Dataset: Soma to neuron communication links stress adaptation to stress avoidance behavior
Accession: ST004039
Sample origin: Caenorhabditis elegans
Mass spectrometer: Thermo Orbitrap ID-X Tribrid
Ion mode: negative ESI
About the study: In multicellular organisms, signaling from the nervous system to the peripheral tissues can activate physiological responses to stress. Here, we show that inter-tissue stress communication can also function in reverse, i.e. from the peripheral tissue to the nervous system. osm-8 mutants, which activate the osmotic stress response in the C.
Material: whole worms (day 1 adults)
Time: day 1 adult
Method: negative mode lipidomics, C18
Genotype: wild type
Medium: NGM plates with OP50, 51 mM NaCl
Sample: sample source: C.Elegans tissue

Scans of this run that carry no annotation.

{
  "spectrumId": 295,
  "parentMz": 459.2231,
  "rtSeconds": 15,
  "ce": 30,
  "mz_array": [56.0431, 59.0138, 167.2160, 377.1214, 459.2279],
  "intensity_array": [48, 100, 42, 51, 69]
}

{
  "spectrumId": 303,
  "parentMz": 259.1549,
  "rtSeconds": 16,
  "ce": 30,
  "mz_array": [57.0346, 59.0140, 87.0088, 259.1513],
  "intensity_array": [33, 75, 100, 54]
}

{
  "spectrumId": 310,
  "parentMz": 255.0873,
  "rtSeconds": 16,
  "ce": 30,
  "mz_array": [87.0086],
  "intensity_array": [100]
}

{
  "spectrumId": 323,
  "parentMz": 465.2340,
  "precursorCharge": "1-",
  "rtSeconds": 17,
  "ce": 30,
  "mz_array": [61.9884, 63.3711, 66.5918, 77.6098, 98.6065, 158.4301],
  "intensity_array": [100, 55, 51, 46, 60, 53]
}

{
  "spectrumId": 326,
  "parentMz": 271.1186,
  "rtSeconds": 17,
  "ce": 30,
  "mz_array": [87.0087, 271.1188],
  "intensity_array": [70, 100]
}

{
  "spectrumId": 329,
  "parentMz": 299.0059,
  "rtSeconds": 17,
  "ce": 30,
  "mz_array": [59.0139, 87.0085, 174.9923, 217.0032],
  "intensity_array": [23, 12, 10, 100]
}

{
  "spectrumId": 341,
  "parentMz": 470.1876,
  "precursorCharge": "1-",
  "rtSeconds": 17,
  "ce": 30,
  "mz_array": [56.0306, 61.9849, 61.9883, 115.8101, 168.6140, 311.4486, 382.5164],
  "intensity_array": [21, 19, 100, 18, 16, 23, 17]
}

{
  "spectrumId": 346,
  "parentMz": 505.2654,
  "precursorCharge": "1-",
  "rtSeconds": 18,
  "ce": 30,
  "mz_array": [61.9884, 98.9142, 114.8736, 258.9935],
  "intensity_array": [100, 49, 45, 57]
}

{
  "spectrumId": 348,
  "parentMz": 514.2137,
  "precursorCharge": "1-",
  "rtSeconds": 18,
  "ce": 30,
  "mz_array": [61.9884, 181.7455, 204.4443, 213.6877],
  "intensity_array": [100, 23, 27, 25]
}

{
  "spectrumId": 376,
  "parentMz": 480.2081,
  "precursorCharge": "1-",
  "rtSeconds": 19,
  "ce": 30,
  "mz_array": [61.9885, 91.0191, 150.9057, 388.6940, 455.9473],
  "intensity_array": [87, 84, 92, 100, 95]
}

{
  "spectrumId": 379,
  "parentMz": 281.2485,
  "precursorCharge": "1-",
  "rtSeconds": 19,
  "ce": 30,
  "mz_array": [237.1855, 281.2485],
  "intensity_array": [1, 100]
}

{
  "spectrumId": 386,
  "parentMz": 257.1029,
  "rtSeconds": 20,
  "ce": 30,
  "mz_array": [87.0092, 257.1058],
  "intensity_array": [100, 95]
}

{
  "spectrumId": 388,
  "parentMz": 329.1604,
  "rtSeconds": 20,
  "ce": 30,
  "mz_array": [59.0138, 87.0087, 251.9823, 315.2290, 329.1627],
  "intensity_array": [100, 32, 23, 21, 64]
}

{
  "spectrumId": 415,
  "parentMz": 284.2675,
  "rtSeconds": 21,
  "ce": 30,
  "mz_array": [50.6172, 52.2551, 65.0236, 169.2720, 284.2676],
  "intensity_array": [9, 8, 10, 9, 100]
}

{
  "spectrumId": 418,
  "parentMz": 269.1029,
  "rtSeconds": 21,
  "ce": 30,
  "mz_array": [207.2694],
  "intensity_array": [100]
}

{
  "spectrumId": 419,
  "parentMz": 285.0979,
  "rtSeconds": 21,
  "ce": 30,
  "mz_array": [59.0138],
  "intensity_array": [100]
}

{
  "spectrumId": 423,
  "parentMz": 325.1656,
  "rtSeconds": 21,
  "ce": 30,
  "mz_array": [50.9883, 82.1804, 96.3620, 98.2716, 118.4666, 133.7935],
  "intensity_array": [100, 85, 83, 98, 86, 88]
}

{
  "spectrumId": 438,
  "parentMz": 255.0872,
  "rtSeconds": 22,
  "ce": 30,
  "mz_array": [87.0089, 255.0890],
  "intensity_array": [98, 100]
}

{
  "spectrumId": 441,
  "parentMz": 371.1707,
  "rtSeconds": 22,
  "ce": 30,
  "mz_array": [59.0139, 87.0091, 186.1872, 360.6710],
  "intensity_array": [100, 50, 43, 49]
}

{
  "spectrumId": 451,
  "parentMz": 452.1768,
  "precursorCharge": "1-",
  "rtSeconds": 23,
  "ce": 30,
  "mz_array": [51.3935, 60.0494, 61.9883, 236.2132],
  "intensity_array": [21, 20, 100, 20]
}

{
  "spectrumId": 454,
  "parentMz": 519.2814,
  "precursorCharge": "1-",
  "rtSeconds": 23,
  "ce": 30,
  "mz_array": [59.0138, 61.9884, 207.2628, 310.2369, 397.9213],
  "intensity_array": [99, 100, 55, 54, 66]
}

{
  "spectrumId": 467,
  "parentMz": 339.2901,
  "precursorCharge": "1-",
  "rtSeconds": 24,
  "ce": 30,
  "mz_array": [59.0137, 118.1923, 155.8547, 207.6317, 219.5735, 339.2924],
  "intensity_array": [12, 10, 11, 9, 10, 100]
}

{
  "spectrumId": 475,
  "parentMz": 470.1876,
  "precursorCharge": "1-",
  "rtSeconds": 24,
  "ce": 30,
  "mz_array": [61.9884, 72.0896, 146.0347, 193.7827],
  "intensity_array": [100, 22, 21, 26]
}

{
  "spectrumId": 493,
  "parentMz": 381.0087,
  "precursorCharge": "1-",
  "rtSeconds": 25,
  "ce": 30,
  "mz_array": [61.9884, 88.8580, 122.1189, 123.4443, 217.0035, 277.5589],
  "intensity_array": [19, 14, 15, 14, 100, 15]
}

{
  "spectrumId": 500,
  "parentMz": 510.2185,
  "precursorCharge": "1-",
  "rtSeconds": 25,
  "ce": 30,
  "mz_array": [61.9884, 72.7615, 88.0232, 95.4363, 113.1854, 166.6617, 204.4654, 305.6490, 318.4782],
  "intensity_array": [100, 26, 30, 32, 27, 29, 30, 30, 27]
}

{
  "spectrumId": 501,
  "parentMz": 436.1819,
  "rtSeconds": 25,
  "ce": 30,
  "mz_array": [52.6043, 61.9884, 65.4788, 143.2672, 186.0769, 256.3215],
  "intensity_array": [23, 100, 22, 30, 24, 23]
}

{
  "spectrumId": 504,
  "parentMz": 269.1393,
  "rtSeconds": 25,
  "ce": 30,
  "mz_array": [207.1412],
  "intensity_array": [100]
}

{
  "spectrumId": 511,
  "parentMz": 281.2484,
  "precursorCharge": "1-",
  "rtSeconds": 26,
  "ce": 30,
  "mz_array": [281.1407, 281.1827, 281.2485, 281.3119, 281.3301],
  "intensity_array": [1, 1, 100, 1, 1]
}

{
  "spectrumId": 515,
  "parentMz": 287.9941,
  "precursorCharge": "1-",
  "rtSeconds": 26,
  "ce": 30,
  "mz_array": [59.0138, 99.0726, 227.9726],
  "intensity_array": [100, 9, 17]
}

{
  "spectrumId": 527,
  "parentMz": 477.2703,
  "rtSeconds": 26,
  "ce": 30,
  "mz_array": [59.0138, 61.9883, 97.0659, 159.9763, 217.0042, 380.3681, 400.9283, 410.8304],
  "intensity_array": [100, 40, 36, 29, 36, 33, 31, 33]
}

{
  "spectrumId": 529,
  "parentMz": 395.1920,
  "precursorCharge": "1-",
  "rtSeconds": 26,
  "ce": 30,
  "mz_array": [80.9477, 90.4869, 100.7976, 267.2412],
  "intensity_array": [90, 87, 92, 100]
}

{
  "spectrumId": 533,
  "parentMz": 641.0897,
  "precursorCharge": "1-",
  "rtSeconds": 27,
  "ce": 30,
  "mz_array": [94.9975, 173.0266, 182.5307],
  "intensity_array": [100, 77, 55]
}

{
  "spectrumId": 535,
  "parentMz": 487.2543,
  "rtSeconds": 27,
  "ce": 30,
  "mz_array": [59.0141, 74.0861, 143.0198, 466.6820],
  "intensity_array": [100, 60, 85, 74]
}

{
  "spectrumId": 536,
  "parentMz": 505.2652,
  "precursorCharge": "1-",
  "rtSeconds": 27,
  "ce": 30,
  "mz_array": [61.9883, 64.9190, 95.3151, 98.4297, 141.5822, 255.2322],
  "intensity_array": [100, 51, 60, 53, 53, 62]
}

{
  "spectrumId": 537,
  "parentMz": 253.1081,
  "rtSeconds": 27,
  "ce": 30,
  "mz_array": [106.9951, 152.8429, 161.8180, 209.1548, 239.2790, 240.9084, 253.1073],
  "intensity_array": [27, 33, 31, 100, 33, 30, 32]
}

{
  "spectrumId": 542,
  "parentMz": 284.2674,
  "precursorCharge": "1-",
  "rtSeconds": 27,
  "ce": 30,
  "mz_array": [53.9197, 57.8980, 59.0140, 83.0512, 284.2673],
  "intensity_array": [11, 11, 13, 10, 100]
}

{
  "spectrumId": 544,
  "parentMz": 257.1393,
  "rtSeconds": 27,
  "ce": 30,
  "mz_array": [87.0091, 257.1405],
  "intensity_array": [94, 100]
}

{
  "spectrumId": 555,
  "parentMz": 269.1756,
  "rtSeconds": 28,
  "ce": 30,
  "mz_array": [105.1102, 269.1775],
  "intensity_array": [54, 100]
}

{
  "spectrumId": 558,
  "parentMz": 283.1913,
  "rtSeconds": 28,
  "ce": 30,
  "mz_array": [57.0344, 60.9803, 99.0448, 141.8776, 201.0255, 283.1937],
  "intensity_array": [71, 49, 61, 47, 77, 100]
}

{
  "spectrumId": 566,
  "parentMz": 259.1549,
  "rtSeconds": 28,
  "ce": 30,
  "mz_array": [59.0139, 87.0088, 143.0716, 259.1529],
  "intensity_array": [39, 100, 29, 53]
}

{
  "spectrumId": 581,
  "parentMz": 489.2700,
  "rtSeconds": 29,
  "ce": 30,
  "mz_array": [59.0139, 61.9880, 87.0086, 100.9337, 359.0296, 384.0759, 430.8395],
  "intensity_array": [100, 59, 72, 79, 52, 54, 52]
}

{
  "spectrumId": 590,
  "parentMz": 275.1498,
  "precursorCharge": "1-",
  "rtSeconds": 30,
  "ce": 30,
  "mz_array": [59.0139, 76.0568, 143.0719, 275.1481],
  "intensity_array": [100, 31, 45, 79]
}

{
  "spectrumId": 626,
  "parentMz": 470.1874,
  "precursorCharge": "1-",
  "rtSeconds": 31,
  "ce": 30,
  "mz_array": [55.8943, 61.9884, 144.0783, 200.0297, 236.0873, 322.2097],
  "intensity_array": [19, 100, 31, 24, 23, 24]
}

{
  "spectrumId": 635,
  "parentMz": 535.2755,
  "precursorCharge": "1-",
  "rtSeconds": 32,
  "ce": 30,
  "mz_array": [59.2514, 61.9883, 62.6666, 83.7958, 90.5363, 117.5870, 125.3069, 129.9790, 278.0964, 311.5176],
  "intensity_array": [49, 100, 58, 52, 50, 52, 52, 49, 49, 55]
}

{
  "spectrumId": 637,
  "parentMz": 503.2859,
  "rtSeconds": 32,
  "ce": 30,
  "mz_array": [59.0140, 61.9882, 113.0612, 134.9433, 167.1298, 182.9410, 290.8808, 331.2403],
  "intensity_array": [100, 61, 35, 31, 33, 37, 36, 38]
}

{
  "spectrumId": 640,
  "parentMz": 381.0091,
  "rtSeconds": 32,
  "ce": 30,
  "mz_array": [61.9882, 119.3154, 171.8985, 217.0035],
  "intensity_array": [28, 20, 24, 100]
}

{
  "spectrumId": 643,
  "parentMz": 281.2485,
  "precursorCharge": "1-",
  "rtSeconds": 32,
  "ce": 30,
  "mz_array": [87.0085, 281.2486],
  "intensity_array": [1, 100]
}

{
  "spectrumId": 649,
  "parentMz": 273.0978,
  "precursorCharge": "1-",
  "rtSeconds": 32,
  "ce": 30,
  "mz_array": [59.0139, 87.0085, 89.0552, 139.8528, 213.0764],
  "intensity_array": [100, 71, 31, 28, 92]
}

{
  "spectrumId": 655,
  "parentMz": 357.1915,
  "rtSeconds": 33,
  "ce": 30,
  "mz_array": [59.0140, 61.9322, 87.0087, 357.1884],
  "intensity_array": [100, 33, 38, 51]
}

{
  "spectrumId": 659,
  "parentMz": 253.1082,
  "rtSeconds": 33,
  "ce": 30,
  "mz_array": [103.8499, 127.8702, 209.1547],
  "intensity_array": [35, 35, 100]
}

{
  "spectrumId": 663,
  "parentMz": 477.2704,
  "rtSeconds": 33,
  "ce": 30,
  "mz_array": [59.0139, 61.9884, 99.0456, 163.8886, 217.0027],
  "intensity_array": [100, 58, 27, 33, 24]
}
